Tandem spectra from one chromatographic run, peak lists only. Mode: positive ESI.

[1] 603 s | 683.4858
"683.4853","1000"; "184.0729","214"; "349.2340","122"; "405.2581","52"; "545.4570","23";
"185.0771","20"; "350.2389","20"; "406.2689","15"; "335.2562","10"; "546.4642","5"

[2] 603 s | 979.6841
"979.6846","1000"; "977.6682","135"; "667.4517","25"; "701.4592","19"; "351.2123","19";
"335.2195","18"; "306.2790","15"; "976.6622","13"; "668.4548","12"; "651.4650","12";
"975.6519","11"; "652.4599","8"; "575.5067","8"; "685.4679","7"; "702.4614","7";
"282.2773","6"

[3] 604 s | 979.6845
"979.6839","1000"; "977.6666","34"; "667.4544","30"; "335.2188","16"; "685.4641","15";
"668.4571","14"; "686.4709","6"

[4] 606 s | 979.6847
"979.6838","1000"; "667.4548","43"; "977.6699","37"; "335.2196","21"; "685.4649","19";
"668.4544","16"; "686.4688","8"

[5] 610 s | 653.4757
"653.4751","1000"; "650.4911","499"; "339.2921","63"; "649.4890","59"; "375.2517","57";
"651.4674","41"; "280.2619","41"; "335.2574","32"; "336.2164","30"; "351.2502","28";
"319.2223","27"; "393.2514","24"; "298.2778","22"; "615.4968","22"

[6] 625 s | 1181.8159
"184.0730","1000"; "802.5345","736"; "780.5545","519"; "803.5376","304"; "781.5570","240";
"743.4606","193"; "619.4693","120"; "146.9814","90"; "804.5413","82"; "744.4637","75";
"782.5583","67"; "185.0756","53"; "620.4744","47"; "597.4875","33"; "745.4662","20";
"86.0966","20"; "805.5368","16"; "598.4971","15"

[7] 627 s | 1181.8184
"184.0729","1000"; "802.5350","766"; "780.5540","551"; "803.5388","356"; "781.5573","246";
"743.4625","190"; "619.4695","121"; "804.5414","97"; "744.4644","86"; "146.9814","84";
"782.5584","69"; "185.0762","58"; "620.4743","46"; "597.4879","34"; "745.4722","23";
"86.0978","23"; "805.5462","18"; "794.5688","18"

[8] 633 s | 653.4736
"653.4741","1000"; "317.2081","45"; "373.2343","32"; "613.4966","22"; "337.2734","16";
"411.3646","16"; "184.0765","16"

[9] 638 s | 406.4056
"406.4037","1000"; "320.3322","184"; "336.3250","129"; "322.3069","124"; "154.1203","113";
"321.3315","110"

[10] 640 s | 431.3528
"151.0757","1000"; "167.0691","660"; "165.0890","562"; "165.0549","209"; "431.3557","198";
"207.1029","163"; "189.0925","140"; "137.0610","131"; "152.0778","112"; "153.0547","91";
"429.3651","85"; "177.0916","73"; "191.1067","70"; "305.2127","68"; "205.1228","67";
"429.3168","66"; "193.0849","65"; "168.0749","61"

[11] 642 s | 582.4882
"304.2634","1000"; "305.2656","226"; "322.2734","100"; "122.0960","52"; "579.3495","30";
"261.2196","30"; "105.0706","29"; "306.2710","26"; "323.2769","25"; "123.1152","20";
"580.3542","19"; "149.1333","16"; "282.2808","16"; "243.2109","15"; "558.0100","14";
"163.1481","13"; "173.1332","12"; "262.2168","11"

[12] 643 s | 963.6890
"963.6893","1000"; "961.6730","87"; "651.4585","41"; "335.2201","37"; "685.4647","16";
"652.4650","15"; "686.4714","7"; "336.2229","6"

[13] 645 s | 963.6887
"963.6872","1000"; "961.6726","659"; "335.2185","60"; "651.4589","47"; "667.4558","46";
"685.4664","24"; "668.4587","17"; "652.4658","17"; "649.4487","12"; "336.2198","11";
"317.2107","9"

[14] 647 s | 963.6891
"963.6874","1000"; "961.6725","644"; "667.4528","51"; "651.4597","48"; "959.6484","41";
"335.2174","35"; "960.6485","30"; "668.4694","28"; "685.4532","22"; "649.4449","16";
"336.2176","12"; "652.4612","12"; "351.2195","11"

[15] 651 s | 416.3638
"151.0755","1000"; "416.3647","382"; "150.0664","198"; "191.1065","177"; "152.0809","134";
"177.0923","55"; "164.0797","28"; "123.0791","26"; "192.1112","23"; "205.1232","17";
"107.0497","16"; "373.3108","15"; "163.0754","15"; "135.0813","13"; "138.0672","13";
"145.1034","12"; "165.0869","12"; "178.0919","11"

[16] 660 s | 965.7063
"965.7042","1000"; "963.6906","75"; "335.2186","49"; "653.4745","38"; "685.4646","18";
"654.4781","17"; "962.6732","17"; "686.4667","10"; "336.2241","8"; "961.6725","8";
"655.4755","6"

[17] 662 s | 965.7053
"965.7045","1000"; "653.4756","43"; "335.2202","41"; "654.4769","20"; "685.4666","18";
"963.6829","12"; "336.2221","9"; "686.4623","8"; "655.4830","6"; "962.6750","6"

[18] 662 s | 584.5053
"304.2615","1000"; "306.2784","944"; "305.2634","238"; "307.2811","213"; "324.2889","207";
"322.2764","163"; "325.3029","56"; "558.0207","52"; "107.0848","41"; "308.2812","34";
"261.2220","31"; "135.1189","29"; "262.2242","26"; "95.0875","25"

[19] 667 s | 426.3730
"426.3737","1000"; "424.4874","182"; "124.0747","171"; "112.0772","143"; "165.0881","114"

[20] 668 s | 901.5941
"901.5939","1000"; "898.7554","44"; "897.7551","42"; "305.9784","37"; "649.4134","31";
"475.2834","29"; "417.2426","28"; "707.4551","27"; "765.5058","26"; "625.4510","25";
"650.4052","24"; "533.3411","24"; "899.6146","23"; "200.1222","22"; "899.7460","20";
"157.1284","20"; "99.0785","18"; "575.5082","18"

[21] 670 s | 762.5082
"164.0081","1000"; "621.4867","859"; "762.5004","841"; "184.0726","627"; "457.2320","613";
"719.4599","604"; "599.5035","599"; "120.9667","580"; "622.4907","354"; "720.4606","306";
"455.2160","239"; "600.5077","176"; "458.2397","172"; "760.5005","125"; "623.4917","98";
"759.4758","92"; "760.5779","83"; "721.4740","79"

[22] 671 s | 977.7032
"977.7055","1000"; "975.6901","182"; "651.4572","31"; "349.2306","20"; "665.4806","19";
"335.2167","18"; "681.4628","13"; "699.4850","11"; "350.2376","11"; "652.4591","11";
"700.4919","10"; "682.4634","9"

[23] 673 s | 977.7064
"977.7054","1000"; "975.6913","255"; "335.2220","63"; "699.4797","43"; "651.4642","42";
"349.2363","32"; "665.4733","29"

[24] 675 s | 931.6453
"931.6366","1000"; "117.0940","43"; "908.1073","23"; "475.2809","20"; "200.1206","19"

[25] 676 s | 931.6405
"931.6340","1000"; "707.4607","48"; "533.3270","42"; "87.0440","31"; "591.3926","30";
"929.1435","30"; "823.5333","27"; "928.6384","24"; "825.5389","24"; "824.5377","23";
"258.1635","22"; "649.4205","22"

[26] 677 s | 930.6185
"930.6183","1000"; "927.6664","171"; "928.6759","150"; "417.2502","35"; "707.4623","34";
"649.4319","32"; "765.4900","24"; "591.3674","21"; "633.4451","21"; "576.5203","21";
"882.5877","18"; "908.1262","18"; "575.4995","18"

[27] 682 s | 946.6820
"946.6812","1000"; "943.6639","326"; "944.6665","231"; "335.2198","106"; "651.4587","76";
"667.4561","72"; "649.4401","53"; "633.4516","35"; "317.2112","33"; "668.4615","32";
"652.4592","31"; "650.4473","24"; "336.2236","21"; "653.4642","13"; "351.2185","10";
"634.4533","10"; "942.7068","10"

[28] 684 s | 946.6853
"946.6823","1000"; "942.7097","149"; "943.7018","133"; "335.2187","130"; "651.4606","89";
"944.6629","79"; "667.4532","68"; "633.4545","40"; "652.4653","27"; "668.4482","20";
"634.4684","19"; "615.5008","18"; "277.2201","15"; "351.2545","15"; "339.2848","14";
"351.2190","13"; "317.2018","12"; "135.1187","11"

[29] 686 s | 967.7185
"967.7206","1000"; "655.4890","41"; "335.2198","28"; "656.4907","12"; "686.4674","11";
"965.7129","10"; "685.4689","10"

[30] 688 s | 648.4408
"648.1068","1000"; "648.4403","881"; "648.7762","681"; "647.7521","210"; "647.4254","184";
"648.0268","46"

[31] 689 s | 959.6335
"959.6373","1000"; "765.4924","46"; "957.6638","37"; "649.4065","31"; "87.0444","28";
"707.4672","28"; "957.1531","28"; "533.3308","27"; "157.1166","27"; "708.4642","25";
"591.3713","24"

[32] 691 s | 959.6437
"959.6414","1000"; "957.6643","55"; "349.2326","44"; "533.3248","32"

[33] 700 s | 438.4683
"438.4707","1000"; "200.1987","62"; "436.4741","58"; "270.2855","40"

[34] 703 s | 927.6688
"927.6678","1000"; "633.4478","70"; "317.2096","50"; "634.4446","46"; "924.6980","40";
"649.4468","37"; "925.6497","33"; "603.5321","32"; "923.6929","31"; "650.4440","21";
"575.4995","18"; "277.2198","17"; "651.4496","16"; "924.6405","15"; "576.5062","13";
"613.4770","13"

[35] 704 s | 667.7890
"667.4509","1000"; "667.7858","982"; "668.1251","784"; "667.4094","611"; "666.7686","288";
"667.0942","192"; "667.3344","45"

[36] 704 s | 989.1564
"989.1598","1000"; "986.6764","62"

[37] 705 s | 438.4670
"438.4690","1000"; "214.2188","49"; "436.4518","33"; "436.4917","32"; "242.2472","31";
"270.2777","16"; "242.2877","16"; "133.9720","16"

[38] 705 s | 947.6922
"947.6959","1000"; "335.2204","59"; "667.4546","29"; "653.4765","27"; "668.4560","21";
"635.4673","12"; "945.6750","11"; "336.2265","10"; "944.6862","8"; "637.4909","8";
"669.4614","7"; "654.4734","7"; "277.2115","6"; "317.2086","6"

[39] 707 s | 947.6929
"947.6945","1000"; "335.2186","59"; "667.4573","32"; "653.4880","31"; "635.4591","20";
"336.2225","16"; "668.4560","11"; "945.6911","10"; "317.2073","8"; "654.4862","8";
"944.6771","7"; "636.4681","6"; "603.5345","6"; "669.4496","6"; "614.4844","6";
"653.3952","5"

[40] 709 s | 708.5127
"607.3929","1000"; "663.4517","921"; "551.3289","817"; "495.2652","715"; "608.3956","510";
"664.4562","463"; "552.3328","308"; "496.2675","163"; "439.2057","86"; "553.3363","84";
"609.3991","81"; "665.4672","63"; "497.2713","34"; "440.2118","29"; "708.5140","28";
"663.3246","26"; "495.1902","22"; "552.2797","20"

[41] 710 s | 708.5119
"607.3906","1000"; "551.3286","774"; "663.4538","670"; "495.2661","520"; "664.4567","370";
"608.3909","336"; "552.3309","275"; "496.2695","200"; "439.2069","95"; "665.4585","91";
"609.3982","68"; "553.3367","43"; "497.2704","38"; "440.2072","35"; "708.5169","26";
"551.2473","25"; "573.4879","25"; "607.3051","22"

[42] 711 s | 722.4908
"685.4357","1000"; "686.4385","324"; "551.3275","289"; "607.3908","289"; "495.2658","246";
"663.4529","216"; "552.3293","122"; "664.4552","113"; "608.3929","110"; "496.2693","73";
"439.2023","43"; "609.3970","26"; "553.3280","23"; "665.4590","23"; "497.2749","18";
"625.5109","15"; "687.4383","14"; "703.4518","13"

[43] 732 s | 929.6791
"929.6820","1000"; "927.6675","317"; "335.2167","90"; "651.4578","72"; "336.2212","35";
"652.4615","34"; "633.4503","28"; "634.4471","19"; "649.4457","18"; "603.5276","15";
"339.1630","15"; "575.5062","15"

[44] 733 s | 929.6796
"929.6819","1000"; "927.6682","158"; "335.2161","93"; "651.4643","63"; "336.2206","30";
"575.5071","23"; "652.4602","20"; "633.4489","13"

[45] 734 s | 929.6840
"929.6832","1000"; "335.2168","109"; "651.4619","107"; "652.4653","42"; "927.6617","30";
"336.2215","21"; "599.5068","14"; "575.5034","12"

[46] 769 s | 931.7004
"931.6992","1000"; "335.2166","172"; "651.4603","42"; "653.4767","36"; "336.2180","29"

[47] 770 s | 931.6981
"931.7006","1000"; "335.2182","127"; "653.4727","55"; "651.4540","54"; "336.2225","35";
"654.4797","28"; "652.4664","25"

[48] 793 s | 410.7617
"337.2049","1000"; "319.1939","210"; "338.2074","178"; "163.0156","154"; "355.2136","146";
"335.1900","94"; "184.0728","80"; "124.9995","80"; "317.1779","59"; "86.0972","51";
"216.9762","45"; "320.1996","39"; "198.9679","37"; "181.0267","33"; "339.2074","27";
"356.2163","25"; "180.9566","24"; "341.1967","22"

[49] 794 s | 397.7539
"335.1894","1000"; "317.1785","683"; "163.0156","238"; "336.1927","200"; "337.2026","172";
"331.2145","164"; "124.9997","150"; "184.0724","123"; "318.1815","101"; "86.0977","96";
"313.2036","85"; "311.1906","61"; "181.0255","59"; "329.2026","55"; "216.9767","43";
"355.2143","39"; "353.1983","38"; "319.1905","38"

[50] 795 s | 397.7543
"335.1891","1000"; "317.1785","678"; "163.0159","247"; "336.1929","208"; "331.2155","193";
"124.9999","176"; "337.2049","168"; "184.0731","159"; "318.1812","130"; "86.0974","125";
"311.1903","80"; "313.2062","74"; "133.9700","67"; "353.2017","61"; "115.9613","52";
"216.9781","49"; "181.0276","49"; "319.1882","48"

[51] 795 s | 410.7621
"337.2048","1000"; "338.2083","209"; "319.1936","187"; "163.0153","131"; "355.2162","129";
"335.1904","107"; "124.9994","78"; "184.0731","73"; "86.0982","62"; "216.9773","57";
"317.1752","47"; "198.9677","38"; "320.1970","37"; "181.0283","35"; "180.9576","32";
"339.2130","29"; "356.2185","28"; "341.1985","21"

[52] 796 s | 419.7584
"335.1667","1000"; "333.1517","753"; "163.0157","670"; "184.0724","375"; "351.1602","289";
"336.1686","276"; "124.9986","224"; "353.1743","201"; "86.0974","176"; "255.0683","162";
"331.1387","160"; "174.9884","111"; "334.1537","109"; "256.0031","106"; "155.0025","97";
"337.1619","82"; "317.1790","80"; "237.0522","79"

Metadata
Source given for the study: food metagenome
Mass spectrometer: maXis
Material: food
Method: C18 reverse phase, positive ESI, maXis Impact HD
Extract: ethanol-water
Data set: GFOP - Food - Plate1-26;28
Tags: Food, Global FoodOmics, GFOP, Beverage
